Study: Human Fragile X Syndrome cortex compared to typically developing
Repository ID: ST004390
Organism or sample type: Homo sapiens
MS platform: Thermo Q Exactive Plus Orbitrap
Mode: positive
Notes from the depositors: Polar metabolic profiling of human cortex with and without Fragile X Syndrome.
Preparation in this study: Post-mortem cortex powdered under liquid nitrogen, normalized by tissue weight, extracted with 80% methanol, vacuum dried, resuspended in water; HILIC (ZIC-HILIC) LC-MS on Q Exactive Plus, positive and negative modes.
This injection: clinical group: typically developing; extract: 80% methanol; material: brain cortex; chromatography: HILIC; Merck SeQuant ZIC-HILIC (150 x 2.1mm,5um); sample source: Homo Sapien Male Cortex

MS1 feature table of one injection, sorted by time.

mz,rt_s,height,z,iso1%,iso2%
275.123,376,6.5e5,1,18,-
191.103,376,5.8e5,-,-,-
126.055,376,2.1e5,-,-,-
130.061,376,1.6e5,-,-,-
266.075,376,1.4e5,-,-,-
417.376,376,8.1e4,-,-,-
141.091,376,4.0e4,-,-,-
866.945,378,5.6e5,-,-,-
96.045,378,1.7e5,-,-,-
224.113,378,1.0e5,-,-,-
864.909,378,7.7e4,-,-,-
230.113,378,7.1e4,-,-,-
292.127,378,5.7e4,-,-,-
116.062,378,5.5e4,-,-,-
188.038,378,5.2e4,-,-,-
258.116,378,4.5e4,-,-,-
105.070,378,3.8e4,-,-,-
100.112,379,4.9e5,-,-,-
125.071,379,2.2e5,-,-,-
146.118,379,1.9e5,-,-,-
295.129,379,1.6e5,-,-,-
212.084,379,1.2e5,-,-,-
297.106,379,7.1e4,-,-,-
188.111,381,6.1e5,-,-,-
73.085,381,4.5e5,-,-,-
111.056,381,3.2e5,-,-,-
93.212,381,2.3e5,-,-,-
212.087,381,1.2e5,-,-,-
187.104,381,1.1e5,-,-,-
194.039,381,7.5e4,-,-,-
170.117,381,6.8e4,-,-,-
124.112,381,5.1e4,-,-,-
124.041,381,4.8e4,-,-,-
168.069,381,4.4e4,-,-,-
148.097,382,5.8e5,-,-,-
74.024,382,1.2e5,-,-,-
221.128,382,4.6e4,-,-,-
115.095,382,4.2e4,-,-,-
867.948,384,1.6e5,-,-,-
146.980,384,1.2e5,-,-,-
414.271,384,7.3e4,-,-,-
97.992,384,6.8e4,-,-,-
164.128,384,4.3e4,-,-,-
228.098,384,4.1e4,-,-,-
212.091,385,2.4e5,-,-,-
170.089,385,1.8e5,-,-,-
194.044,385,1.5e5,-,-,-
924.950,385,9.8e4,-,-,-
428.287,385,9.3e4,-,-,-
107.071,385,7.4e4,-,-,-
277.199,385,7.2e4,-,-,-
195.047,385,7.1e4,-,-,-
245.077,385,6.2e4,-,-,-
219.174,385,5.4e4,-,-,-
288.203,386,6.2e5,1,16,-
100.022,386,5.9e5,-,-,-
851.727,386,1.8e5,-,-,-
218.122,386,1.8e5,-,-,-
182.048,386,1.1e5,-,-,-
164.038,386,1.1e5,-,-,-
126.103,386,7.0e4,-,-,-
161.064,386,6.5e4,-,-,-
316.285,386,6.0e4,-,-,-
222.116,386,5.8e4,-,-,-
149.100,386,5.2e4,-,-,-
314.269,386,4.3e4,-,-,-
270.145,388,5.7e5,1,9,-
859.843,388,4.5e5,1,29,14
160.133,388,2.7e5,-,-,-
844.872,388,2.0e5,-,-,-
171.090,388,1.7e5,-,-,-
152.071,388,1.7e5,-,-,-
104.329,388,8.4e4,-,-,-
313.176,388,7.0e4,-,-,-
192.106,388,5.9e4,-,-,-
243.186,388,5.7e4,-,-,-
350.182,388,4.4e4,-,-,-
950.966,389,3.2e5,1,26,-
109.076,389,2.1e5,-,-,-
213.084,389,1.8e5,-,-,-
148.043,389,1.4e5,-,-,-
193.095,389,9.6e4,-,-,-
300.155,389,8.5e4,-,-,-
880.934,389,8.4e4,-,-,-
215.223,389,8.3e4,-,-,-
786.163,389,8.2e4,-,-,-
213.160,389,7.8e4,-,-,-
83.050,389,7.4e4,-,-,-
142.086,389,7.2e4,-,-,-
183.149,389,6.0e4,-,-,-
175.131,389,6.0e4,-,-,-
161.096,389,5.7e4,-,-,-
332.193,389,5.5e4,-,-,-
95.050,389,5.2e4,-,-,-
311.179,391,3.0e5,-,-,-
145.134,391,5.6e4,-,-,-
141.139,392,3.4e5,-,-,-
155.081,392,1.1e5,-,-,-
203.103,392,9.8e4,-,-,-
260.197,394,6.2e5,-,-,-
273.048,394,4.0e5,-,-,-
638.799,394,2.7e5,-,-,-
238.074,394,2.0e5,-,-,-
238.012,394,1.7e5,-,-,-
247.075,394,1.1e5,-,-,-
192.074,394,9.5e4,-,-,-
122.027,394,7.9e4,-,-,-
133.101,394,6.3e4,-,-,-
267.059,395,4.3e5,-,-,-
147.047,395,3.2e5,-,-,-
144.102,395,2.2e5,-,-,-
212.212,395,1.7e5,-,-,-
270.168,395,1.4e5,-,-,-
356.218,395,1.2e5,-,-,-
374.213,395,1.2e5,-,-,-
850.730,395,1.0e5,-,-,-
188.092,395,7.6e4,-,-,-
254.653,395,5.9e4,-,-,-
118.083,397,5.8e5,-,-,-
175.023,397,4.2e5,-,-,-
936.950,397,3.1e5,-,-,-
851.062,397,2.9e5,3,88,-
162.050,397,2.6e5,-,-,-
164.074,397,2.1e5,-,-,-
260.053,397,1.6e5,-,-,-
488.394,397,1.4e5,-,-,-
103.051,397,1.1e5,-,-,-
127.050,397,1.0e5,-,-,-
170.089,397,1.0e5,-,-,-
205.101,397,9.0e4,-,-,-
229.118,397,8.0e4,-,-,-
125.038,397,6.3e4,-,-,-
215.094,397,6.1e4,-,-,-
638.549,398,3.4e5,-,-,-
269.111,398,2.6e5,-,-,-
221.113,398,2.5e5,-,-,-
118.092,398,2.0e5,-,-,-
80.050,398,1.9e5,-,-,-
166.072,398,1.7e5,-,-,-
222.108,398,1.7e5,-,-,-
638.300,398,1.6e5,-,-,-
243.134,398,1.3e5,-,-,-
118.100,398,1.3e5,-,-,-
358.161,398,1.2e5,-,-,-
852.060,398,1.2e5,-,-,-
261.200,398,1.1e5,-,-,-
197.005,398,1.1e5,-,-,-
352.171,398,8.7e4,-,-,-
292.127,398,8.3e4,-,-,-
193.134,398,7.9e4,-,-,-
243.095,398,7.6e4,-,-,-
147.065,398,6.5e4,-,-,-
192.123,398,6.0e4,-,-,-
228.123,398,5.5e4,-,-,-
631.123,399,2.7e5,-,-,-
120.091,399,2.6e5,-,-,-
581.763,399,5.6e4,-,-,-
937.952,401,9.4e4,-,-,-
219.080,401,9.4e4,-,-,-
942.083,401,8.3e4,-,-,-
193.122,401,7.2e4,-,-,-
143.118,401,6.8e4,-,-,-
116.082,402,4.1e5,-,-,-
246.108,402,3.5e5,-,-,-
153.041,402,3.3e5,-,-,-
639.048,402,2.5e5,-,-,-
281.113,402,2.4e5,-,-,-
155.010,402,2.3e5,-,-,-
146.081,402,2.1e5,-,-,-
215.139,402,1.2e5,-,-,-
176.992,402,9.9e4,-,-,-
397.255,402,8.4e4,-,-,-
89.071,402,8.3e4,-,-,-
372.197,402,8.1e4,-,-,-
176.128,404,5.2e5,-,-,-
261.144,404,2.9e5,-,-,-
187.071,404,1.5e5,-,-,-
227.102,404,7.2e4,-,-,-
90.092,405,3.1e5,-,-,-
269.211,405,1.4e5,-,-,-
581.263,405,1.0e5,-,-,-
300.203,405,1.0e5,-,-,-
198.974,405,9.9e4,-,-,-
232.170,405,7.0e4,-,-,-
116.062,407,4.2e5,-,-,-
138.052,407,3.5e5,-,-,-
116.030,407,3.2e5,-,-,-
126.092,407,1.2e5,-,-,-
215.223,407,8.9e4,-,-,-
119.086,408,6.1e5,-,-,-
117.077,408,3.7e5,-,-,-
116.087,408,3.0e5,-,-,-
319.113,408,1.8e5,-,-,-
236.073,408,9.5e4,-,-,-
144.982,410,5.6e5,-,-,-
198.089,410,5.6e5,-,-,-
116.063,410,5.4e5,-,-,-
211.105,410,3.0e5,-,-,-
279.093,410,1.6e5,-,-,-
118.123,410,1.1e5,-,-,-
173.137,410,1.0e5,-,-,-
98.060,411,2.3e5,-,-,-
368.166,411,2.0e5,-,-,-
146.092,411,1.1e5,-,-,-
227.079,411,1.0e5,-,-,-
251.054,411,9.7e4,-,-,-
91.030,411,9.6e4,-,-,-
97.992,411,9.2e4,-,-,-
160.035,412,3.0e5,-,-,-
157.097,412,1.6e5,-,-,-
79.042,412,9.6e4,-,-,-
160.097,414,2.3e5,-,-,-
174.019,414,1.3e5,-,-,-
220.093,414,1.3e5,-,-,-
175.119,414,8.4e4,-,-,-
158.093,414,7.4e4,-,-,-
300.155,414,7.3e4,-,-,-
206.102,415,5.8e5,-,-,-
116.030,415,3.4e5,-,-,-
327.158,415,2.7e5,-,-,-
293.135,415,1.6e5,-,-,-
71.063,415,1.5e5,-,-,-
373.321,415,1.2e5,-,-,-
182.089,415,1.1e5,-,-,-
219.097,415,1.1e5,-,-,-
116.078,417,5.3e5,-,-,-
434.176,417,1.6e5,-,-,-
290.159,417,1.5e5,-,-,-
219.134,417,9.6e4,-,-,-
242.018,417,6.7e4,-,-,-
226.045,418,6.5e5,-,-,-
102.092,418,4.6e5,-,-,-
341.182,418,1.4e5,-,-,-
116.079,420,4.4e5,-,-,-
240.095,420,3.3e5,-,-,-
124.059,420,1.4e5,-,-,-
256.069,420,1.2e5,-,-,-
252.048,420,7.3e4,-,-,-
246.040,421,2.8e5,-,-,-
235.080,421,2.0e5,-,-,-
283.126,421,1.1e5,-,-,-
215.223,421,1.0e5,-,-,-
490.072,421,8.8e4,-,-,-
104.107,422,6.2e5,-,-,-
215.154,422,5.4e5,-,-,-
118.065,422,5.3e5,-,-,-
121.065,422,4.2e5,-,-,-
204.063,422,3.4e5,-,-,-
103.055,422,1.9e5,-,-,-
107.049,422,1.7e5,-,-,-
253.129,422,1.3e5,-,-,-
137.060,422,1.3e5,-,-,-
133.061,422,8.9e4,-,-,-
199.069,424,5.7e5,-,-,-
218.113,424,4.7e5,-,-,-
230.113,424,1.9e5,-,-,-
252.095,424,1.5e5,-,-,-
261.090,424,1.4e5,-,-,-
134.081,425,6.4e5,-,-,-
177.087,425,3.5e5,-,-,-
161.093,425,1.5e5,-,-,-
159.100,425,1.1e5,-,-,-
386.132,427,5.1e5,-,-,-
201.123,427,4.9e5,-,-,-
248.124,427,4.6e5,-,-,-
284.135,427,3.8e5,-,-,-
217.154,427,2.9e5,-,-,-
200.103,427,2.0e5,-,-,-
143.081,427,1.9e5,-,-,-
245.077,427,1.2e5,-,-,-
112.095,427,1.1e5,-,-,-
162.099,428,6.3e5,-,-,-
226.080,428,2.8e5,-,-,-
407.110,428,2.7e5,-,-,-
201.087,428,2.6e5,-,-,-
270.106,428,1.8e5,-,-,-
159.149,428,1.8e5,-,-,-
107.071,428,9.7e4,-,-,-
428.275,428,8.0e4,-,-,-
285.082,430,1.8e5,-,-,-
143.154,430,1.4e5,-,-,-
73.085,430,1.1e5,-,-,-
89.060,430,7.9e4,-,-,-
83.050,430,7.6e4,-,-,-
162.128,431,4.9e5,-,-,-
162.181,431,3.7e5,-,-,-
307.064,431,2.8e5,-,-,-
85.029,431,2.1e5,-,-,-
323.038,431,1.1e5,-,-,-
373.321,431,9.8e4,-,-,-
153.041,432,3.9e5,-,-,-
333.168,432,1.5e5,-,-,-
323.217,432,1.4e5,-,-,-
111.044,432,1.2e5,-,-,-
125.038,432,9.4e4,-,-,-
284.961,432,8.9e4,-,-,-
72.045,432,6.4e4,-,-,-
387.123,434,1.7e5,-,-,-
151.096,434,1.4e5,-,-,-
126.055,434,1.1e5,-,-,-
97.992,434,1.0e5,-,-,-
144.102,435,4.2e5,-,-,-
197.090,435,3.4e5,-,-,-
136.062,435,2.7e5,-,-,-
596.215,435,1.5e5,-,-,-
98.060,435,9.0e4,-,-,-
277.199,435,7.7e4,-,-,-
313.161,435,7.5e4,-,-,-
114.092,437,6.5e5,-,-,-
130.086,437,3.7e5,-,-,-
87.045,437,3.6e5,-,-,-
138.055,437,3.2e5,-,-,-
150.058,437,2.9e5,-,-,-
166.086,437,2.8e5,-,-,-
165.120,437,2.4e5,-,-,-
202.180,437,2.3e5,-,-,-
84.081,437,2.2e5,-,-,-
167.154,437,1.6e5,-,-,-
206.102,437,1.4e5,-,-,-
158.165,437,1.3e5,-,-,-
128.954,438,1.4e5,-,-,-
201.087,438,1.1e5,-,-,-
101.116,438,1.0e5,-,-,-
124.041,438,9.5e4,-,-,-
149.027,440,2.0e5,-,-,-
125.071,440,1.4e5,-,-,-
152.071,440,1.1e5,-,-,-
86.006,440,7.6e4,-,-,-
148.043,441,6.5e5,-,-,-
666.131,441,4.7e5,1,28,-
188.035,441,3.0e5,-,-,-
207.098,441,2.8e5,-,-,-
112.076,441,1.2e5,-,-,-
132.089,441,9.4e4,-,-,-
119.086,443,6.1e5,-,-,-
276.144,443,2.5e5,-,-,-
279.046,443,2.4e5,-,-,-
596.023,443,1.1e5,-,-,-
125.038,443,9.2e4,-,-,-
102.055,443,6.7e4,-,-,-
246.181,444,6.3e5,1,13,-
147.022,444,3.0e5,-,-,-
279.101,444,1.3e5,-,-,-
214.099,444,1.2e5,-,-,-
273.155,444,1.1e5,-,-,-
213.160,444,9.9e4,-,-,-
261.108,444,8.8e4,-,-,-
596.272,444,8.6e4,-,-,-
91.030,444,7.7e4,-,-,-
117.102,444,7.4e4,-,-,-
279.118,445,5.8e5,-,-,-
233.058,445,1.2e5,-,-,-
157.134,445,1.2e5,-,-,-
794.361,445,8.1e4,3,100,-
331.208,445,7.3e4,-,-,-
95.050,445,6.5e4,-,-,-
227.102,445,5.9e4,-,-,-
161.096,445,5.6e4,-,-,-
208.093,445,5.3e4,-,-,-
115.123,447,5.1e5,-,-,-
574.094,447,1.7e5,-,-,-
173.021,447,1.6e5,-,-,-
114.128,447,8.5e4,-,-,-
333.569,447,7.9e4,-,-,-
156.102,447,7.5e4,-,-,-
334.139,447,7.1e4,-,-,-
285.013,447,6.5e4,-,-,-
133.101,447,6.3e4,-,-,-
299.171,448,2.0e5,-,-,-
291.021,448,1.4e5,1,33,-
344.090,448,9.8e4,-,-,-
305.127,448,8.9e4,-,-,-
193.134,448,7.7e4,-,-,-
690.279,448,7.3e4,-,-,-
277.150,448,6.8e4,-,-,-
269.039,450,4.9e5,-,-,-
416.373,450,3.5e5,1,28,-
265.085,450,2.0e5,-,-,-
212.999,450,1.5e5,-,-,-
155.010,450,5.2e4,-,-,-
230.139,450,4.9e4,-,-,-
168.077,451,1.7e5,-,-,-
160.060,451,1.1e5,-,-,-
169.036,451,7.7e4,-,-,-
272.064,451,5.9e4,-,-,-
259.092,453,2.1e5,-,-,-
273.058,453,7.3e4,-,-,-
690.201,453,7.1e4,-,-,-
140.011,453,6.1e4,-,-,-
84.012,453,5.8e4,-,-,-
232.169,453,4.6e4,-,-,-
304.096,454,5.0e5,1,13,-
147.076,454,2.6e5,-,-,-
220.064,454,1.9e5,-,-,-
406.131,454,1.7e5,-,-,-
218.048,454,1.4e5,-,-,-
272.124,454,7.6e4,-,-,-
275.135,456,4.5e5,-,-,-
276.051,456,3.8e5,-,-,-
277.089,456,1.9e5,-,-,-
